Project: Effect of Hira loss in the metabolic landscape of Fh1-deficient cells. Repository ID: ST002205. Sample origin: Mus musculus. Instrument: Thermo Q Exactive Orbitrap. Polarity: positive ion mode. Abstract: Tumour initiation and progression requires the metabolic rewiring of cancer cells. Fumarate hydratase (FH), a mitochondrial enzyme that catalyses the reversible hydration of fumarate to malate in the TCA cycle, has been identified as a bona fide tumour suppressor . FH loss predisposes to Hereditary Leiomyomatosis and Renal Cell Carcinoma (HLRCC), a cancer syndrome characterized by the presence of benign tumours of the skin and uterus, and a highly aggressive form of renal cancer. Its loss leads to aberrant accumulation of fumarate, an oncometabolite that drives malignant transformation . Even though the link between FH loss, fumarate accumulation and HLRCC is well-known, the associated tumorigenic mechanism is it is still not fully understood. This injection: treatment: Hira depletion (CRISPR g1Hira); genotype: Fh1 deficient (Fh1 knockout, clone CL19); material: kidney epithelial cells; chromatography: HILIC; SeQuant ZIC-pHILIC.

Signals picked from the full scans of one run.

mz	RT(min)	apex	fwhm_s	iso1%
114.091	14.90	1.3e6	14	-
779.881	14.90	2.2e5	12	-
187.107	14.92	8.5e5	325	-
128.071	14.92	5.1e5	117	-
706.367	14.92	4.6e5	20	-
188.958	14.92	2.5e5	12	-
88.076	14.94	2.0e6	12	-
172.097	14.94	3.4e5	105	-
779.608	14.94	2.1e5	6	-
175.108	14.96	2.6e5	12	-
767.334	14.96	2.3e5	16	-
212.121	14.98	2.1e5	23	-
190.117	14.98	2.0e5	26	-
143.081	15.00	1.7e6	5	-
175.110	15.00	7.1e5	9	-
116.071	15.00	6.7e5	19	-
709.932	15.00	4.8e5	19	-
175.129	15.00	2.8e5	9	-
197.101	15.00	2.3e5	14	-
130.097	15.01	6.4e5	15	-
779.517	15.01	3.4e5	13	-
175.131	15.01	2.9e5	7	-
168.113	15.01	2.5e5	42	-
137.115	15.01	2.5e5	27	-
70.065	15.01	2.4e5	13	-
254.994	15.01	2.2e5	29	-
767.101	15.01	1.9e5	14	-
218.102	15.03	3.6e5	13	-
176.116	15.05	1.9e6	12	-
213.094	15.05	1.4e6	14	-
114.091	15.05	1.3e6	7	-
158.092	15.05	5.7e5	15	-
144.065	15.05	5.6e5	304	-
198.113	15.05	2.5e5	11	-
212.078	15.07	4.3e5	19	-
117.066	15.07	2.6e5	58	-
252.163	15.09	1.4e6	14	30
126.103	15.09	3.1e5	123	-
709.646	15.09	2.4e5	13	-
88.076	15.11	2.0e6	11	-
74.097	15.11	1.8e6	129	-
81.017	15.11	2.2e5	12	-
212.065	15.11	2.0e5	20	-
189.134	15.13	1.1e6	13	-
831.110	15.13	9.8e5	6	-
830.860	15.13	3.5e5	20	-
828.089	15.13	2.8e5	11	-
127.098	15.15	3.1e5	29	-
714.641	15.19	3.8e5	16	-
212.117	15.19	3.0e5	11	-
710.220	15.21	3.7e5	5	-
252.997	15.23	1.1e6	325	-
276.195	15.23	1.0e6	307	-
332.005	15.23	5.6e5	310	-
705.936	15.23	4.8e5	5	-
217.107	15.23	4.8e5	241	-
767.024	15.25	3.0e5	7	-
714.808	15.25	2.0e5	6	-
102.128	15.31	1.7e6	173	-
114.091	15.31	1.4e6	94	-
618.072	15.31	7.2e5	12	-
831.279	15.33	4.3e5	7	-
831.362	15.33	2.0e5	8	-
831.028	15.35	7.2e5	11	-
288.225	15.35	3.9e5	113	-
428.275	15.35	3.9e5	90	-
830.776	15.35	2.4e5	16	-
305.251	15.37	9.0e5	191	-
212.078	15.37	3.9e5	13	-
432.279	15.37	2.2e5	44	-
714.557	15.37	2.1e5	4	-
109.076	15.39	3.0e5	97	-
714.725	15.39	2.3e5	21	-
213.094	15.40	1.2e6	6	-
618.323	15.40	4.3e5	6	-
239.139	15.48	1.3e6	323	-
177.054	15.48	3.5e5	97	-
154.086	15.48	2.0e5	22	-
143.081	15.50	2.0e6	97	-
90.091	15.50	2.0e6	115	-
111.117	15.50	1.0e6	298	-
126.055	15.50	7.8e5	145	-
246.133	15.50	2.8e5	41	-
710.362	15.50	2.8e5	12	-
223.096	15.50	2.2e5	43	-
285.182	15.50	2.1e5	15	-
202.108	15.50	2.1e5	25	-
830.942	15.52	4.2e5	7	-
117.091	15.52	2.2e5	14	-
300.201	15.52	2.1e5	23	-
823.594	15.52	2.1e5	6	-
221.138	15.54	2.5e5	64	-
828.253	15.54	2.2e5	22	-
767.102	15.54	2.1e5	9	-
372.065	15.56	5.0e5	113	-
831.361	15.56	2.4e5	9	-
212.121	15.56	2.1e5	16	-
130.159	15.58	2.3e5	21	-
122.081	15.60	3.4e5	66	-
828.086	15.60	2.8e5	15	-
100.039	15.60	2.3e5	36	-
105.066	15.60	2.2e5	13	-
168.123	15.60	2.1e5	9	-
212.087	15.64	1.7e6	66	-
831.195	15.64	3.2e5	21	-
142.050	15.64	2.1e5	33	-
212.074	15.66	2.8e5	14	-
212.128	15.66	2.6e5	13	-
180.086	15.66	2.1e5	71	-
617.947	15.70	7.2e5	14	-
709.789	15.70	4.1e5	18	-
705.937	15.70	3.1e5	8	-
176.092	15.70	2.0e5	42	-
621.318	15.72	2.1e5	14	-
388.196	15.74	2.3e5	6	-
578.273	15.74	2.2e5	26	-
831.526	15.74	2.0e5	7	-
212.077	15.76	3.6e5	11	-
245.149	15.76	2.0e5	30	-
823.759	15.78	2.1e5	21	-
199.108	15.78	2.0e5	18	-
346.031	15.80	7.8e5	276	-
279.159	15.80	7.7e5	323	-
344.034	15.80	7.7e5	242	-
706.081	15.80	3.9e5	23	-
139.018	15.80	3.1e5	74	-
236.112	15.80	2.6e5	20	-
300.645	15.80	2.5e5	15	-
170.081	15.80	2.2e5	20	-
328.011	15.81	1.9e6	322	-
98.983	15.81	6.3e5	69	-
710.074	15.81	4.2e5	6	-
164.067	15.81	2.6e5	88	-
388.253	15.81	2.5e5	98	-
714.640	15.81	2.1e5	15	-
152.128	15.81	2.0e5	16	-
88.076	15.85	2.0e6	5	-
123.040	15.85	2.9e5	60	-
212.115	15.85	2.9e5	14	-
241.154	15.87	1.1e6	324	-
374.062	15.87	4.2e5	109	-
358.050	15.87	3.2e5	90	-
360.047	15.87	2.7e5	95	-
710.218	15.87	2.6e5	13	-
251.175	15.87	2.1e5	23	-
710.362	15.89	2.2e5	13	-
247.226	15.91	1.9e5	32	-
234.133	15.95	2.0e5	39	-
88.076	15.97	1.9e6	6	-
243.137	15.97	3.0e5	39	-
262.888	16.01	2.6e5	11	-
88.076	16.03	1.9e6	13	-
213.094	16.03	1.1e6	13	-
212.131	16.03	2.8e5	13	-
287.221	16.05	1.9e6	230	-
257.932	16.05	8.8e5	12	-
705.936	16.05	4.7e5	5	-
621.442	16.07	2.2e5	8	-
830.775	16.07	2.1e5	12	-
124.087	16.09	2.3e6	22	-
98.983	16.09	6.8e5	47	-
200.173	16.09	4.4e5	172	-
212.075	16.11	3.0e5	12	-
174.992	16.17	3.8e5	105	-
102.055	16.17	2.7e5	6	-
291.640	16.17	2.5e5	11	-
258.153	16.17	1.9e5	11	-
146.165	16.21	1.9e6	25	-
337.898	16.21	1.5e6	11	-
354.925	16.21	3.9e5	11	-
364.836	16.21	2.5e5	11	-
342.854	16.21	2.4e5	9	-
90.091	16.24	1.7e6	27	-
831.028	16.26	3.6e5	6	-
710.076	16.26	2.2e5	11	-
710.218	16.30	2.9e5	7	-
219.174	16.32	5.9e5	190	22
323.174	16.32	4.4e5	60	-
271.143	16.32	2.4e5	19	-
261.121	16.32	1.9e5	5	-
212.115	16.34	2.7e5	29	-
170.081	16.34	2.0e5	9	-
830.945	16.36	2.2e5	9	-
124.039	16.36	2.0e5	16	-
136.112	16.38	2.1e6	454	-
399.144	16.38	4.1e5	56	-
348.028	16.38	2.8e5	101	-
112.076	16.38	2.1e5	12	-
253.179	16.40	3.9e5	121	-
183.078	16.40	3.4e5	103	-
149.071	16.40	3.4e5	39	-
143.040	16.40	3.1e5	53	-
212.067	16.40	2.0e5	7	-
218.186	16.42	7.0e5	21	-
98.983	16.42	4.8e5	6	-
461.138	16.42	3.3e5	13	-
198.124	16.42	3.3e5	116	-
831.195	16.42	2.7e5	12	-
193.095	16.42	2.3e5	22	-
300.195	16.42	2.1e5	16	-
